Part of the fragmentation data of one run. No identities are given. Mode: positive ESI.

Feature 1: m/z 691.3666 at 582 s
**Minor, below 15%** 571.4160
**Dominant, above 50% of base peak** 691.3651

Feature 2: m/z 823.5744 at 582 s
**Minor, below 15%** 723.5123
**Dominant, above 50% of base peak** 823.5743

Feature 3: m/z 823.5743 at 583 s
**Minor, below 15%** 703.4927, 722.5228
**Dominant, above 50% of base peak** 823.5740

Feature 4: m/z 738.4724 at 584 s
**Minor, below 15%** 166.0860, 177.1096, 615.4476
**Dominant, above 50% of base peak** 735.3915, 735.5225, 736.3952, 736.5234, 738.4722

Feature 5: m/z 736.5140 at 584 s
**Dominant, above 50% of base peak** 144.0779

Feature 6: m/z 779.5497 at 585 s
**Minor, below 15%** 693.9776
**Dominant, above 50% of base peak** 779.5479

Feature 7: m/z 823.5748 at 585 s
**Dominant, above 50% of base peak** 823.4451, 823.5733

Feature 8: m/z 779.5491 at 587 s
**Minor, below 15%** 694.4366
**Dominant, above 50% of base peak** 779.5480

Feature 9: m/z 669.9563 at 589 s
**Dominant, above 50% of base peak** 133.0853, 144.0755, 177.1123, 188.1005

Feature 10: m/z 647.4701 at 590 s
**Minor, below 15%** 133.0881, 166.0934, 177.1101, 221.1366, 333.1910, 471.3209, 645.4225
**Dominant, above 50% of base peak** 647.4707

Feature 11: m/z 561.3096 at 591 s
**Minor, below 15%** 447.1780
**Dominant, above 50% of base peak** 559.4177, 561.3094

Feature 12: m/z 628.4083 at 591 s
**Minor, below 15%** 133.0868, 144.0772, 221.1393, 283.2610
**Dominant, above 50% of base peak** 628.4068

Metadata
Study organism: Homo sapiens
Mass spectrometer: maXis
Preparation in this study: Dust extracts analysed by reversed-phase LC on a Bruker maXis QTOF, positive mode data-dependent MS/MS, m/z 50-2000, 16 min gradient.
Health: asthma
Material: child mattress dust
Title: Mattress Dust
Keywords: asthma
